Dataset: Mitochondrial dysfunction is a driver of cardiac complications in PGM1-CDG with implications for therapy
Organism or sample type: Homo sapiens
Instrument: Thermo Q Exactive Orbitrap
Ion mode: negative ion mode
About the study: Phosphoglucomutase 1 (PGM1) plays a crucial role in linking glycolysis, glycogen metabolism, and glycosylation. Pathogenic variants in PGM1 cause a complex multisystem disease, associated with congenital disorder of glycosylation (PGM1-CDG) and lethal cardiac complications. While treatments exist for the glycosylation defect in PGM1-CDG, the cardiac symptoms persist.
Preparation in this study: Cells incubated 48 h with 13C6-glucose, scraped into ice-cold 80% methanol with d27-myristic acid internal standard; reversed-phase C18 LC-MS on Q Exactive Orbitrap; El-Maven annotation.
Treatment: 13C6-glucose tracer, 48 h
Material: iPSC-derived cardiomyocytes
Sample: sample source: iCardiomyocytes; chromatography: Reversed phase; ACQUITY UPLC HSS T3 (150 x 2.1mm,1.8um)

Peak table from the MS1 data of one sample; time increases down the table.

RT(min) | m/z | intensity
27.20 | 485.432 | 7.5e5
27.20 | 607.506 | 5.5e5
27.20 | 352.212 | 5.0e5
27.21 | 435.286 | 2.9e6
27.21 | 408.309 | 2.5e6
27.21 | 447.134 | 2.4e6
27.21 | 422.294 | 6.1e5
27.23 | 251.152 | 2.6e6
27.24 | 169.123 | 9.8e5
27.24 | 325.158 | 9.5e5
27.25 | 323.185 | 1.4e6
27.25 | 316.212 | 1.1e6
27.26 | 329.244 | 3.7e6
27.26 | 227.213 | 1.1e6
27.28 | 375.277 | 3.3e6
27.28 | 666.615 | 1.7e6
27.28 | 364.259 | 8.5e5
27.28 | 426.322 | 6.9e5
27.28 | 213.197 | 6.1e5
27.29 | 385.306 | 1.0e6
27.31 | 190.124 | 7.0e5
27.31 | 410.254 | 6.9e5
27.32 | 267.207 | 6.2e5
27.32 | 595.506 | 4.8e5
27.33 | 238.181 | 1.3e6
27.34 | 328.212 | 4.8e6
27.34 | 234.150 | 9.1e5
27.34 | 225.169 | 8.7e5
27.34 | 609.521 | 1.8e6
27.35 | 318.183 | 2.0e6
27.36 | 270.207 | 5.4e6
27.37 | 224.165 | 5.8e6
27.37 | 339.300 | 2.5e6
27.37 | 265.200 | 6.3e5
27.38 | 330.228 | 4.2e6
27.38 | 252.160 | 1.9e6
27.38 | 283.110 | 1.2e6
27.39 | 299.233 | 3.2e6
27.39 | 320.180 | 6.5e5
27.40 | 570.486 | 1.7e6
27.40 | 501.391 | 5.8e5
27.40 | 389.301 | 5.6e5
27.41 | 513.391 | 3.4e6
27.41 | 312.178 | 3.1e6
27.41 | 126.129 | 2.8e6
27.41 | 499.375 | 8.0e5
27.41 | 396.323 | 6.8e5
27.41 | 461.359 | 5.4e5
27.42 | 329.207 | 8.7e5
27.42 | 226.181 | 8.3e5
27.42 | 326.163 | 5.6e5
27.42 | 494.396 | 4.9e5
27.43 | 509.360 | 2.6e6
27.43 | 315.264 | 6.1e5
27.43 | 495.344 | 5.4e5
27.45 | 394.332 | 4.8e5
27.46 | 362.280 | 1.5e6
27.46 | 298.221 | 5.3e5
27.48 | 511.375 | 6.0e5
27.49 | 290.176 | 1.4e6
27.50 | 420.323 | 4.7e5
27.52 | 328.248 | 1.8e6
27.54 | 314.233 | 2.0e6
27.54 | 254.212 | 1.7e6
27.55 | 337.285 | 3.1e6
27.56 | 206.155 | 1.0e7
27.56 | 193.123 | 3.6e6
27.56 | 277.144 | 1.7e6
27.56 | 287.222 | 9.9e5
27.57 | 348.217 | 1.3e6
27.58 | 313.249 | 1.1e6
27.59 | 297.218 | 3.1e6
27.60 | 381.275 | 8.4e6
27.61 | 292.191 | 1.9e6
27.61 | 317.199 | 1.0e6
27.61 | 293.187 | 7.0e5
27.62 | 281.223 | 7.4e6
27.62 | 343.259 | 3.5e6
27.62 | 508.376 | 9.4e5
27.62 | 315.228 | 8.8e5
27.62 | 362.244 | 5.6e5
27.63 | 341.243 | 1.4e7
27.64 | 277.180 | 2.0e6
27.64 | 294.207 | 1.6e6
27.64 | 321.254 | 1.2e6
27.64 | 327.228 | 9.4e5
27.65 | 344.262 | 7.0e5
27.66 | 379.259 | 7.2e5
27.67 | 357.311 | 5.8e5
27.68 | 242.212 | 6.5e5
27.70 | 394.259 | 2.7e6
27.70 | 316.248 | 1.9e6
27.70 | 408.309 | 1.0e6
27.70 | 421.270 | 5.6e5
27.71 | 271.191 | 5.3e5
27.72 | 437.338 | 1.5e6
27.72 | 283.191 | 8.7e5
27.74 | 364.209 | 2.0e6
27.74 | 279.207 | 1.1e6
27.75 | 565.423 | 1.8e6
27.75 | 579.511 | 6.5e5
27.76 | 564.439 | 8.1e5
27.77 | 192.139 | 7.9e6
27.77 | 73.030 | 2.8e6
27.77 | 279.244 | 1.7e6
27.77 | 253.200 | 6.4e5
27.77 | 248.080 | 6.4e5
27.77 | 395.364 | 5.1e5
27.78 | 338.233 | 5.5e6
27.78 | 337.249 | 2.2e6
27.78 | 172.134 | 2.2e6
27.80 | 272.223 | 3.5e6
27.80 | 358.259 | 2.6e6
27.80 | 250.145 | 8.4e5
27.81 | 409.343 | 9.7e6
27.81 | 256.228 | 1.2e6
27.81 | 373.270 | 7.2e5
27.81 | 268.155 | 5.9e5
27.82 | 332.186 | 1.3e6
27.82 | 239.165 | 5.0e5
27.82 | 130.944 | 1.6e7
27.82 | 295.238 | 1.1e6
27.82 | 335.270 | 9.4e5
27.83 | 371.327 | 6.7e5
27.85 | 307.202 | 6.4e5
27.86 | 116.929 | 7.8e6
27.86 | 238.258 | 5.7e5
27.86 | 294.218 | 5.3e5
27.87 | 313.213 | 1.0e6
27.87 | 288.217 | 7.6e5
27.87 | 284.214 | 5.2e5
27.90 | 397.270 | 8.7e5
27.91 | 427.318 | 8.6e5
27.94 | 395.291 | 3.2e6
27.94 | 498.355 | 9.3e5
27.94 | 445.199 | 7.7e5
27.94 | 484.412 | 7.1e5
27.94 | 366.264 | 5.6e5
27.95 | 437.302 | 1.1e6
27.95 | 294.243 | 7.3e5
27.98 | 336.217 | 6.2e5
27.99 | 130.944 | 1.5e7
28.00 | 308.222 | 2.5e6
28.02 | 190.258 | 9.0e5
28.03 | 383.327 | 8.3e5
28.03 | 360.238 | 7.2e5
28.04 | 283.238 | 3.1e6
28.05 | 103.040 | 6.0e6
28.05 | 343.259 | 4.9e6
28.05 | 323.233 | 3.8e6
28.05 | 383.254 | 2.4e6
28.05 | 428.313 | 9.0e5
28.05 | 302.233 | 5.5e5
28.06 | 413.302 | 2.8e6
28.06 | 396.275 | 1.7e6
28.06 | 320.222 | 1.4e6
28.06 | 357.238 | 1.4e6
28.07 | 259.181 | 1.1e6
28.07 | 359.254 | 2.4e6
28.07 | 353.280 | 1.9e6
28.08 | 263.212 | 6.0e6
28.08 | 355.259 | 2.7e6
28.08 | 412.318 | 4.9e5
28.10 | 338.233 | 7.7e6
28.10 | 249.149 | 1.5e6
28.10 | 262.181 | 1.0e6
28.11 | 171.139 | 5.0e6
28.11 | 311.270 | 1.1e6
28.11 | 194.155 | 5.3e5
28.13 | 281.223 | 1.4e7
28.13 | 341.243 | 1.3e7
28.13 | 142.124 | 1.3e7
28.13 | 250.181 | 1.1e6
28.13 | 479.313 | 1.0e6
28.13 | 317.199 | 1.0e6
28.13 | 253.200 | 9.4e5
28.13 | 327.228 | 7.2e5
28.14 | 284.214 | 1.5e6
28.14 | 244.192 | 5.7e5
28.16 | 252.197 | 5.7e6
28.16 | 330.228 | 3.3e6
28.16 | 207.150 | 6.8e5
28.16 | 583.433 | 6.6e5
28.16 | 383.291 | 6.3e5
28.17 | 130.944 | 1.7e7
28.17 | 183.139 | 2.0e6
28.17 | 140.108 | 1.0e6
28.18 | 248.165 | 1.5e7
28.18 | 328.212 | 7.0e6
28.18 | 299.233 | 6.0e6
28.18 | 126.092 | 8.4e5
28.18 | 111.082 | 7.5e5
28.18 | 283.204 | 7.2e5
28.19 | 139.076 | 8.9e6
28.19 | 565.423 | 2.5e6
28.19 | 370.223 | 1.8e6
28.19 | 531.381 | 5.8e5
28.19 | 495.344 | 5.3e5
28.19 | 456.308 | 5.0e5
28.20 | 318.183 | 7.1e6
